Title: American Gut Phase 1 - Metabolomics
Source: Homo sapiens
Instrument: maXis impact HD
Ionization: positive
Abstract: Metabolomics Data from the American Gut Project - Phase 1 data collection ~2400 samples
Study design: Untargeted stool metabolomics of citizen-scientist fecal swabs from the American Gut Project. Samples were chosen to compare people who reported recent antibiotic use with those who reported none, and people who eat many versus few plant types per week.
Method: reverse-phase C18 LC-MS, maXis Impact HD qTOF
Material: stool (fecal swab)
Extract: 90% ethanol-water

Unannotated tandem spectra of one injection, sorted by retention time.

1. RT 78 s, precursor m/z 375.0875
strong (>30%): 375.087
medium (5-30%): 129.105 135.049 147.070 186.016 188.095 200.128 201.030 212.015 216.098 217.152 218.078 226.105 228.033 243.106 272.041 283.066 304.038 311.286 321.096 329.099 373.113

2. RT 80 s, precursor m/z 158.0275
strong (>30%): 158.027
medium (5-30%): 75.042 84.078 97.028 106.992 112.022 112.069 112.113 113.022 114.974 116.971 129.986 130.063 135.006 139.038 147.108 152.995

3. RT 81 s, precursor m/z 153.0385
strong (>30%): 153.041
medium (5-30%): 106.992 110.033 110.071 135.029 136.015 136.048

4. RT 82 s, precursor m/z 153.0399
strong (>30%): 153.041
medium (5-30%): 100.014 107.046 108.049 109.067 110.037 111.043 136.011 136.077
weak (<5%): 128.987 134.941

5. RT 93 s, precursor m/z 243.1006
strong (>30%): 127.050
medium (5-30%): 86.061 110.018 117.057 128.051 133.064 154.085 226.106 243.098
weak (<5%): 75.045 99.041 100.111 109.098 128.987 143.120 178.024 181.994 182.809 198.088 202.016 236.855 236.991

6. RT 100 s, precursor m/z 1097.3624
strong (>30%): 202.051 381.112 560.171
medium (5-30%): 197.096 203.055 204.047 220.061 382.117 383.114 555.219 561.179 562.170 739.243
weak (<5%): 376.157 556.221 557.218 560.113 740.236 741.221

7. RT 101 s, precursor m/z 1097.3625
strong (>30%): 202.051 381.112 560.176
medium (5-30%): 197.096 203.140 220.061 382.116 383.113 561.176 562.176 739.233 740.241 741.231
weak (<5%): 203.054 376.159 555.221 556.199 563.171

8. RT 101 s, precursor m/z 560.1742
strong (>30%): 202.051
medium (5-30%): 122.095 198.075 203.054 203.141 220.060 381.115 382.115
weak (<5%): 199.091 221.062 301.157

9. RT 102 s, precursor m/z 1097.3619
strong (>30%): 202.051 381.112 560.174 739.237
medium (5-30%): 122.094 197.094 203.053 203.137 220.060 382.114 383.109 555.219 561.177 562.170 740.235 741.234
weak (<5%): 204.047 376.152 382.202 556.222

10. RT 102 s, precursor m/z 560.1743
strong (>30%): 202.050 381.112
medium (5-30%): 122.092 197.094 203.054 203.137 220.060 383.103
weak (<5%): 198.075 200.093 204.042 301.150

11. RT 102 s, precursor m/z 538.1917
strong (>30%): 83.085 180.069 359.129
medium (5-30%): 181.072 198.076 277.055 361.120
weak (<5%): 84.087 186.074 187.144 360.133

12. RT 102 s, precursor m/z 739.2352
strong (>30%): 202.050 203.139 220.063 381.112
medium (5-30%): 122.094 197.098 198.074 199.086 203.052 204.142 378.136 382.115 382.195 383.111 384.109 477.139 512.075 560.171
weak (<5%): 119.972 132.100 189.128 204.059
